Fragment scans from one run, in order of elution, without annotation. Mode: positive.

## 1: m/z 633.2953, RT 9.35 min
mass	I(rel)
187.1473	15
202.9897	25
209.1468	92
232.9787	100
246.9265	17
260.9282	21
283.7708	12
300.9279	33
317.2094	21
337.0213	24
352.1469	24
379.9004	42
396.0153	42
399.9279	58
401.0822	13
402.0374	40
403.0840	44
453.0209	16
473.0222	40
524.3032	54
529.0839	49
539.9905	60
540.4336	13
555.3343	82
559.9575	15
580.0848	46
601.1782	67
615.1793	23

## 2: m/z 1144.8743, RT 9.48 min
mass	I(rel)
726.2079	6
726.3668	5
727.3535	4
796.3273	9
899.3823	4
907.4886	7
907.8004	6
908.4578	100
909.4219	58
925.6583	4
926.0742	9
926.5594	33
927.3904	9
984.9308	7
995.1783	5
1012.9355	4
1013.5577	85
1014.0825	6
1014.4883	41
1061.4312	6
1105.6156	5
1108.4399	6
1109.1177	4
1109.5164	8
1125.4088	10
1126.7488	31
1127.5200	6
1127.7140	8

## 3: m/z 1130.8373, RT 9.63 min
mass	I(rel)
581.2997	2
599.2333	3
712.3543	13
713.4026	3
781.3188	5
782.3539	4
799.3941	6
800.4741	3
893.0264	2
893.4440	4
893.7429	2
894.4486	91
895.3943	33
912.4567	24
912.8413	5
913.2543	6
913.4925	6
913.7734	6
998.4266	3
998.9913	4
999.5358	100
1000.0738	4
1000.5021	44
1094.1589	2
1094.6360	9
1095.5709	2
1112.6661	22
1113.6631	11

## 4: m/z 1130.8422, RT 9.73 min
mass	I(rel)
393.8969	3
469.0681	3
485.9908	3
532.1651	3
599.9618	4
711.7277	4
712.2990	11
713.2995	5
732.2596	5
781.4944	4
783.6791	3
799.2728	4
800.4893	3
894.4255	100
895.4323	52
911.9601	4
912.5182	31
912.9128	13
913.6028	16
999.0253	7
999.5428	95
1000.4484	49
1000.6783	15
1093.5854	3
1094.4707	13
1112.6545	39
1113.7211	9
1114.2303	3

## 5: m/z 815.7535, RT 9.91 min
mass	I(rel)
234.1401	8
256.9908	14
271.8966	6
274.2406	6
286.9398	16
310.0047	6
330.9807	12
375.0586	8
390.8770	13
419.0155	12
463.0956	22
464.0442	15
464.9594	13
479.1491	12
523.0217	7
551.1970	29
552.1514	26
567.1074	8
569.2407	5
689.3036	20
729.2781	100
729.3810	16
730.3278	42
731.2554	6
743.2655	17
763.5188	6
796.3071	8
799.3254	6

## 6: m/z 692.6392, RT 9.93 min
mass	I(rel)
204.8655	11
246.9193	25
247.9181	15
303.0594	45
304.1152	22
313.1155	19
315.0844	13
316.0584	11
340.8574	12
376.0670	13
385.0219	13
398.0850	18
400.0231	11
428.0186	38
428.2258	13
429.0673	35
499.2471	13
558.1780	17
611.8979	12
633.9606	17
647.2083	24
648.3707	11
656.1837	10
657.2018	29
673.2853	15
673.7144	16
674.3044	100
675.2905	33

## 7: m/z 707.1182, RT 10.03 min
mass	I(rel)
231.9536	3
242.7721	4
260.9181	52
261.9819	4
278.9095	8
303.0665	39
304.1119	6
329.7986	3
341.0165	4
342.0560	4
377.1072	5
378.1041	6
402.1183	4
410.0230	4
428.1304	25
430.0514	20
496.1574	5
499.8030	4
513.1510	8
640.1155	4
660.1005	5
670.3148	4
687.4259	3
687.8298	18
688.2557	100
689.2318	33
690.1700	19
690.3766	11

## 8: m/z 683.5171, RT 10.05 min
mass	I(rel)
242.9576	27
271.1078	25
310.0143	41
384.2092	32
398.0457	24
408.0531	23
415.1763	31
418.9584	29
419.1395	22
434.9828	48
435.9319	36
437.2095	21
496.0842	27
541.2233	21
553.1343	37
557.0224	32
557.2606	68
558.0789	44
558.2263	27
597.1212	100
598.1968	39
637.2115	24
657.4715	36
664.7722	21
665.4939	23
666.1392	27
666.5543	98
666.7203	72

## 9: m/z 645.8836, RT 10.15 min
mass	I(rel)
199.9471	11
217.9164	13
268.9774	8
287.0567	6
300.9951	5
303.1215	47
359.0668	17
362.8038	11
402.0878	8
415.9796	6
428.0485	13
428.2272	7
430.1156	6
436.9863	8
447.0316	5
457.5281	8
459.0276	100
460.0228	16
481.0881	5
499.1898	10
499.9594	5
582.1060	8
592.2703	6
626.8631	9
627.3053	51
628.2882	67
629.2017	20
630.3045	10

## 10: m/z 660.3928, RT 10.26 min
mass	I(rel)
213.9948	34
214.9544	11
219.0998	8
231.9843	99
282.9578	15
300.8881	8
303.1309	96
304.0695	14
341.1881	19
359.0780	28
360.0859	9
377.0447	18
384.2286	10
400.1475	12
402.1029	10
411.0887	9
428.1570	20
430.1432	54
451.0343	13
512.2614	9
513.0353	9
513.2778	18
626.2474	12
641.3112	51
642.2855	100
643.2466	91
644.3020	84
645.2424	11

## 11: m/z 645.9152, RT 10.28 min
mass	I(rel)
200.8984	6
217.9810	41
283.1351	5
285.1373	10
303.1397	100
341.1295	9
359.0508	12
384.1245	23
402.1103	29
405.0845	4
412.0502	27
422.0022	7
429.6777	4
430.0979	79
483.0900	10
501.1836	16
513.1561	5
531.2541	25
541.0808	21
558.2153	4
559.1742	94
567.2300	4
584.3860	6
602.3004	8
619.3200	10
628.2117	7
629.3224	30
630.2973	10

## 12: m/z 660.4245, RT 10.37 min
mass	I(rel)
214.9671	10
231.9756	32
233.0274	6
282.9990	8
301.0324	6
303.0646	60
304.1294	8
342.1129	6
359.0671	20
360.1822	7
402.0765	9
411.1689	9
428.1454	12
430.2116	8
495.2233	10
501.1403	8
513.2057	14
515.2297	9
530.2584	7
531.0148	6
619.0580	6
624.2868	12
625.2908	8
641.2037	21
641.6911	6
642.3055	100
643.3067	49
644.3082	35

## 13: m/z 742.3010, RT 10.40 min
mass	I(rel)
384.7717	2
400.9279	2
402.8030	1
419.0528	1
479.0220	2
540.0836	1
601.4283	3
616.3342	2
642.2079	1
658.3051	3
658.7404	2
659.3503	100
660.3130	56
660.8405	3
661.3566	85
684.4283	2
708.3109	3
708.4594	2
725.3619	4

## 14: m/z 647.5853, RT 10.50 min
mass	I(rel)
200.9895	10
210.9286	15
217.9449	53
303.1296	43
383.9891	12
397.6691	2
413.1148	7
435.0519	11
438.0791	4
486.9574	3
487.1486	27
513.0828	43
540.9283	64
549.2405	6
559.1733	5
585.1666	2
626.2650	12
629.3658	40
630.3510	100
631.2111	9
631.6783	25

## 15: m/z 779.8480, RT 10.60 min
mass	I(rel)
272.8916	9
280.8342	38
305.9586	11
319.8673	38
358.1862	4
404.0517	13
433.4552	4
521.9669	100
535.0841	26
560.1666	3
571.9920	38
597.1338	19
616.0228	25
662.1781	86
671.2715	22
695.0488	6
696.4282	18
697.1159	29
716.1468	45
719.1160	44
719.3109	18
735.2724	12
742.2209	41
745.4233	14
747.2720	43
760.3038	12
762.4635	31
763.3345	25

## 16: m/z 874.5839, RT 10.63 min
mass	I(rel)
268.9269	11
273.9280	35
284.9581	15
403.8660	31
460.9716	3
481.1167	9
490.1157	21
491.3036	34
500.3830	21
576.9951	42
578.4276	12
591.3657	35
617.3126	100
662.6476	21
682.3027	37
702.4594	28
718.2003	42
734.6723	28
760.1474	24
761.4272	19
787.1786	38
795.2097	39
840.8973	33
855.4951	28
856.3629	3
856.5323	5
857.5543	77
872.4897	13

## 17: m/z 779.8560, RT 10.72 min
mass	I(rel)
307.9593	27
367.9904	30
399.8032	66
407.7097	50
423.0839	30
441.1808	57
465.8036	66
479.1154	63
489.9279	79
496.1475	57
552.1782	54
590.3349	36
648.4598	46
680.1456	24
697.3030	36
698.1472	30
699.2366	96
700.1780	32
733.3345	37
735.3147	49
746.2941	74
746.6206	61
748.3325	90
749.3660	31
753.6781	27
755.7727	53
761.5225	31
763.4207	100

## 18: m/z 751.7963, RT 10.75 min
mass	I(rel)
282.2455	6
300.9594	24
323.8337	6
334.1819	11
340.0843	7
400.4908	14
415.7949	7
469.2716	7
503.0214	6
507.1153	7
532.1473	12
550.9595	19
569.2053	100
570.0042	26
570.2513	16
572.1157	10
663.5530	6
674.4641	10
675.3341	8
704.2092	13
706.2095	7
708.3968	8
709.3489	13
716.1155	6
722.3666	9
732.1006	9
732.2412	6
734.4587	6

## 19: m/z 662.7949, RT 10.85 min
mass	I(rel)
195.9202	3
218.0027	9
218.9579	2
235.9553	4
253.9713	1
322.9113	2
335.9567	80
336.9682	15
337.9420	2
350.0130	1
354.0105	6
355.0110	1
449.0329	30
450.0574	6
467.0823	4
476.9655	1
549.1396	100
550.1483	30
551.1254	3

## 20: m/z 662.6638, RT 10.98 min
mass	I(rel)
196.0340	2
218.0092	13
219.0064	2
236.0229	5
335.9670	92
337.0096	18
338.0482	3
354.0008	13
354.9129	1
449.0396	30
450.0564	7
467.1073	3
549.1714	100
550.1374	24
551.1907	4

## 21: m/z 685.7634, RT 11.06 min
mass	I(rel)
196.0628	11
197.1006	1
214.0100	4
215.0019	1
427.0646	3
444.9972	2
527.1522	4
612.2900	5
640.2922	100
641.2493	35
642.2379	5
666.6360	4
667.5233	2

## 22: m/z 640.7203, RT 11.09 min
mass	I(rel)
186.0353	9
196.0298	100
197.0511	8
214.0240	74
267.9923	7
314.0604	8
345.0215	3
374.9590	3
381.1782	3
398.9905	3
426.8393	4
427.0527	11
441.8695	5
444.3579	7
445.1098	6
445.8034	6
473.1798	5
499.0664	4
512.1660	3
527.1365	36
528.1190	22
529.2603	3
548.3965	3
608.2404	3
611.9600	4
612.3038	15
613.3375	4
614.1780	3

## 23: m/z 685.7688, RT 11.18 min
mass	I(rel)
196.0142	13
197.1485	2
215.0652	1
393.1469	1
427.0159	2
428.0511	5
446.0218	1
527.2184	4
527.9812	2
561.2513	1
602.6467	1
603.1575	2
604.0432	1
604.3821	7
613.1622	1
639.5560	2
640.2645	100
641.2410	30
642.3438	7
648.4553	1
661.7357	1
666.5609	12
666.7839	2
667.5415	6
667.6754	2
668.4893	4
669.4005	1
672.7264	2

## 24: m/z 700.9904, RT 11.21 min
mass	I(rel)
268.8972	1
282.1084	3
283.1630	1
400.1385	1
425.2663	1
442.2421	1
443.0232	2
617.1432	2
634.4338	1
646.4312	4
647.5582	4
664.5720	12
665.5714	7
666.5992	3
682.6111	100
683.5677	47
684.6040	7

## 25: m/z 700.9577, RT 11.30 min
mass	I(rel)
254.1472	2
265.0084	2
282.1340	4
382.1349	1
400.1667	1
408.9604	2
458.9317	3
502.9267	2
503.1339	2
568.1470	1
617.6470	1
619.0848	1
628.5734	2
632.3030	1
635.4846	2
646.4932	6
647.5699	5
654.3414	1
664.5314	15
665.5278	7
681.6761	1
682.1356	3
682.5682	100
683.1389	3
683.5543	45
684.2751	1
684.6218	12
685.3787	1

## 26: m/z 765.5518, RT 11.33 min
mass	I(rel)
235.8361	9
286.8970	7
391.0529	6
437.0067	5
484.8686	7
507.1798	5
549.3971	6
569.1424	100
570.2000	37
571.1149	4
589.3980	6
608.8340	6
624.4002	11
625.3032	5
631.3784	8
639.2407	6
659.5326	5
682.1992	8
683.1035	9
684.0536	11
684.9333	4
685.2137	6
695.1803	5
706.2109	6
720.8658	7
721.6784	5
723.5241	8
729.1784	7

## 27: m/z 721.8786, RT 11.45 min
mass	I(rel)
249.0845	4
259.8655	5
314.9913	3
339.1465	4
399.0856	4
410.9543	6
426.1151	3
438.9015	4
444.5019	8
466.0385	7
525.0774	6
526.0966	5
532.3030	4
552.5533	7
620.9913	4
629.0230	6
638.1796	6
639.6781	8
639.9081	5
640.2407	100
640.9666	17
641.3569	32
642.2014	5
676.5844	3
679.1160	7
702.3652	4
704.3656	5
705.4791	4

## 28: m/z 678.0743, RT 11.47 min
mass	I(rel)
235.8985	4
312.8810	4
328.9926	5
329.8525	4
335.9354	46
336.9746	24
349.9793	29
351.0199	8
352.0071	4
353.9595	7
363.0394	5
367.9460	6
395.0639	5
449.0653	15
450.0023	8
462.7484	8
463.0952	28
464.2346	7
481.0610	11
549.1083	53
550.1127	14
563.1953	85
564.1425	29
579.1042	7
597.1709	8
598.0847	4
659.4338	9
676.3074	100

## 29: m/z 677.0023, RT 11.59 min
mass	I(rel)
217.9845	10
231.9647	5
232.8948	2
235.9673	2
335.9793	70
336.9655	15
337.9588	3
350.0030	45
351.0227	10
353.9593	7
354.9156	2
368.0064	6
449.0200	10
450.0500	5
460.9758	6
463.0444	24
464.0542	6
465.0468	3
549.1829	43
550.1481	11
563.1740	100
564.2004	24
565.1946	6
579.0485	2
597.1186	17
598.0732	6
599.0361	3
632.3294	2

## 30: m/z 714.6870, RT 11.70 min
mass	I(rel)
310.0079	2
313.1453	2
365.9927	2
402.9739	2
435.2608	1
439.9533	2
622.3231	1
623.3619	3
638.3102	1
640.3575	47
641.3782	23
666.0221	1
666.4139	3
666.9528	1
667.4266	2
694.4683	4
694.8711	1
695.3909	6
696.3562	100
696.8063	5
697.3151	32

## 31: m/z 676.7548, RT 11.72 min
mass	I(rel)
217.9424	13
232.0352	6
249.9948	9
335.9457	67
336.9721	14
349.9634	38
351.1025	8
354.1385	4
449.0518	20
461.0193	11
462.0350	4
463.1118	22
464.0492	9
481.1942	5
509.7718	5
546.2720	5
549.1016	38
550.1625	17
563.1846	100
564.1450	29
564.9979	6
596.6191	5
596.9559	17
597.2370	18
598.0673	6
598.2349	5
599.2087	5
660.4562	4

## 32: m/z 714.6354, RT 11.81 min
mass	I(rel)
253.9280	2
309.9622	4
313.1193	6
370.9593	2
401.1783	3
402.3215	2
410.9282	2
424.2314	4
435.0737	5
475.0985	3
490.9872	3
544.1155	2
575.3258	3
622.1931	4
639.3415	4
640.3553	43
641.2996	31
642.4131	3
654.3495	2
666.2971	4
678.2404	2
678.9904	2
695.0052	2
695.3525	6
696.3429	100
696.8461	10
697.3235	37
698.4763	2

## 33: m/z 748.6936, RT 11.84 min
mass	I(rel)
271.8634	3
343.7756	3
352.9594	4
442.2736	3
461.9586	5
465.9324	4
507.9391	5
510.0302	100
511.0409	44
511.6794	5
511.9748	5
570.4183	5
591.3883	5
591.5913	4
592.3199	5
600.2876	3
638.4191	4
674.2600	3
675.3326	4
689.5137	5
700.2967	10
700.4366	3
701.4199	5
702.3037	4
728.8346	3
731.4077	4
731.6263	4
732.5382	5

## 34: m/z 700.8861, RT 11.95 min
mass	I(rel)
265.1763	1
282.1119	2
300.0243	1
337.0708	1
400.2338	2
406.1896	1
453.7127	1
503.0294	1
616.9818	2
646.4881	5
647.6179	2
654.2585	2
655.0908	2
664.5641	16
665.5450	8
666.6926	2
677.1198	1
682.6268	100
683.5637	41
684.5558	12

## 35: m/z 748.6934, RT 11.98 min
mass	I(rel)
210.0533	14
314.1471	11
354.1596	16
440.9024	9
489.9911	12
491.3987	13
509.9776	15
518.2719	11
584.0220	10
606.4044	22
649.0533	13
651.4279	12
664.6470	15
666.9277	15
667.7457	12
668.3527	100
677.8973	9
682.2174	15
688.2670	9
688.8039	11
689.4082	9
691.1568	13
695.6960	15
700.1529	11
709.2528	40
712.5858	12
714.3967	10
731.3665	21

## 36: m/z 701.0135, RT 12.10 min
mass	I(rel)
282.1163	4
472.3272	2
620.2503	1
628.3673	1
634.5447	2
646.6370	3
647.5199	3
654.2641	2
664.5242	12
664.8012	1
665.1486	1
665.6588	7
666.6545	2
682.5912	100
683.5809	45
684.5375	9

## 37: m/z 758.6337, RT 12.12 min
mass	I(rel)
283.2401	78
284.3392	38
329.8355	58
342.9904	47
344.7411	48
376.1154	49
414.6780	38
478.0216	40
490.1427	74
501.1337	52
587.4137	42
609.0530	51
618.1384	57
619.4794	46
620.2717	59
624.6784	39
660.2097	39
665.4933	43
671.3662	38
673.4067	77
675.3348	100
709.1779	41
714.3029	40
721.6468	53
732.3682	61
741.3812	40
743.3820	46
756.7728	40

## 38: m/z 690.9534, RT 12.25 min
mass	I(rel)
232.0501	7
232.9774	9
311.1469	7
335.9014	31
336.9779	9
349.9781	72
350.9156	10
363.9288	6
408.9343	7
463.1016	15
464.0713	12
477.0388	6
497.1781	5
517.2092	13
537.4281	8
555.1468	7
563.2391	100
564.1531	16
575.2766	7
577.1078	27
577.2738	17
578.2833	18
604.2407	6
605.2409	6
608.3362	7
610.1795	6
644.3033	13
646.4521	6

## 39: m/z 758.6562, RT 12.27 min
mass	I(rel)
345.1156	94
401.0892	62
405.1479	94
414.2098	66
433.1779	49
463.0899	74
464.1111	57
480.9283	56
493.1160	69
507.0224	59
577.3344	60
586.0842	51
617.3390	80
619.5248	78
632.2715	51
657.6468	49
670.4932	100
674.9003	55
676.9838	93
685.3342	57
698.4593	50
699.1467	62
700.5222	52
710.3759	50
722.8663	92
735.3976	79
739.3346	65
740.4606	63

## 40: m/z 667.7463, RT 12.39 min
mass	I(rel)
291.9911	15
305.1666	21
306.1083	18
333.0955	24
351.0999	100
352.1871	80
359.1029	16
369.1002	84
370.0336	17
371.1475	15
377.1440	96
378.2711	18
395.2146	24
396.1651	19
419.1154	15
437.9906	13
439.1523	26
441.0842	14
484.9905	13
527.2097	13
604.4595	14
621.2095	19
631.1335	22
632.3165	14
633.3656	13
648.3746	20
649.3209	80
651.2646	15

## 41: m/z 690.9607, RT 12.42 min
mass	I(rel)
295.0223	32
321.0878	24
335.0849	43
351.0226	23
409.2408	22
425.8344	39
432.9695	36
433.9915	46
436.8033	28
445.1473	25
489.1468	30
545.2404	33
549.3109	38
550.4592	27
563.2725	30
575.3002	100
576.2645	70
602.3972	28
607.2080	24
607.8889	33
608.9338	25
609.1118	45
626.3347	46
631.8044	25
646.0334	39
671.4478	35
673.4346	77
674.0563	37

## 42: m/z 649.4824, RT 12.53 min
mass	I(rel)
263.0925	2
304.1002	5
331.1000	10
332.1029	2
338.9733	7
349.0840	28
350.1293	5
358.9821	13
359.2170	2
360.1036	4
367.0062	7
377.1025	62
378.1287	15
379.2293	2
386.0513	2
395.0852	15
395.2114	2
396.0960	4
441.1537	5
442.0018	4
503.0206	4
522.8701	2
569.0197	100
585.0535	3
592.1620	2
613.3403	2
631.4256	32
632.2484	6

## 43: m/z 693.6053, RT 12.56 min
mass	I(rel)
246.8345	13
332.1782	24
338.0233	13
359.0809	37
360.0965	21
377.1327	70
378.1639	17
393.1396	25
395.0825	100
395.1887	15
395.9867	27
409.9678	14
436.3344	20
439.0456	33
463.1174	13
477.1469	19
509.1484	15
517.1780	13
629.3041	41
635.3657	17
647.1337	13
653.4904	15
654.0851	14
657.4594	12
658.7717	14
660.1782	17
675.3880	22
677.2150	17

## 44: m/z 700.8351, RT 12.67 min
mass	I(rel)
282.1621	2
300.0319	2
399.8030	2
442.1927	2
472.1597	1
514.1155	1
634.4556	3
634.6882	1
646.6058	2
647.6099	3
655.3970	1
664.4847	15
665.6246	4
666.3257	1
666.5309	1
682.5649	100
683.1617	4
683.5439	26
684.5490	11

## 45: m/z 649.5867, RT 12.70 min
mass	I(rel)
272.8344	24
328.9281	15
329.9517	48
331.0826	23
346.9905	21
349.1043	44
377.0247	37
379.0544	17
386.0779	15
391.8039	16
396.0538	17
420.9979	21
425.0531	30
442.1009	24
510.0723	17
536.0537	17
546.1780	21
563.2407	25
566.1442	15
568.9937	100
592.0873	33
592.2711	15
601.5221	16
602.7828	15
613.3347	25
629.5223	16
631.3929	83
632.8083	20

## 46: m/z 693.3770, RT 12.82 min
mass	I(rel)
377.2074	20
390.9485	10
405.8983	13
419.1781	13
437.1607	18
461.0108	15
462.1469	22
475.2719	15
485.1465	10
543.1843	13
550.2802	11
551.4154	17
579.0500	49
579.3136	43
579.9570	20
580.2166	62
580.9281	11
581.1924	31
611.1722	30
611.6071	21
612.2297	100
613.1003	12
613.9925	11
631.0219	11
648.2356	12
674.3052	13
676.3032	10
677.5962	12

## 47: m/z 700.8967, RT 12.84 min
mass	I(rel)
264.1414	1
282.1861	3
283.0873	3
297.7407	1
400.1719	1
519.6636	3
520.2101	1
625.4714	4
634.4764	2
640.3317	3
646.5406	6
647.4924	4
664.5522	15
665.4679	5
665.7069	4
666.4664	2
682.5742	100
682.9857	5
683.5702	50
684.4598	9
684.7921	4

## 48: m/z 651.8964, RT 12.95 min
mass	I(rel)
263.9833	2
305.1695	6
306.1706	2
309.1006	5
331.2126	4
332.0884	1
333.0616	9
334.1881	3
334.9331	2
335.1860	4
351.1273	79
352.1017	18
353.1029	2
359.1264	16
360.1488	4
369.1326	24
370.1821	3
371.2090	2
377.1188	100
378.1282	23
379.1429	4
395.1322	33
396.1291	8
570.1162	2
616.3438	1
632.8337	3
633.4353	63
634.4077	17

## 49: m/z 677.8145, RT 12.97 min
mass	I(rel)
263.1154	1
331.1934	6
332.1672	3
335.1354	4
336.0940	2
359.1371	21
360.1485	6
376.6660	1
377.1476	100
378.1024	28
379.1092	4
395.1192	33
396.1216	10
397.1494	3
527.3462	2
641.5692	2
642.5450	1
659.4870	35
660.5022	8
661.4307	2

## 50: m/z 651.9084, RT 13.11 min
mass	I(rel)
313.0352	3
330.9868	3
333.1751	10
334.0218	2
335.1575	6
351.1151	67
352.1213	9
353.1506	6
359.1018	8
360.1239	2
369.1260	15
371.0876	5
377.1091	100
378.1382	12
379.3314	4
395.0658	37
396.0892	4
505.2719	3
568.9608	3
570.7100	3
570.9871	5
615.3931	3
617.2911	3
632.7429	3
633.1405	6
633.4135	40
634.0233	3
634.5413	9

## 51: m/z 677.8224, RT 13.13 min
mass	I(rel)
275.1156	2
283.0447	5
283.2258	6
331.0922	9
332.0578	4
359.1682	27
360.0445	3
360.8656	2
377.1107	100
378.1465	27
395.1252	37
396.1149	14
419.1491	2
420.3973	4
458.0061	2
477.9904	2
505.1910	2
546.3707	4
550.1779	2
594.8351	2
597.2884	15
598.1478	3
598.3942	5
642.4310	4
658.7748	2
659.1470	3
659.4362	54
660.4092	20

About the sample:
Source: Fungi
Acquired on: amaZon X
Preparation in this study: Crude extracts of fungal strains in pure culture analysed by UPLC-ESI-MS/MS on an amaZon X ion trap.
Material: crude extract of pure fungal culture
Setting: root endosphere isolate
Method: UPLC-ESI-MS/MS, amaZon X
Study: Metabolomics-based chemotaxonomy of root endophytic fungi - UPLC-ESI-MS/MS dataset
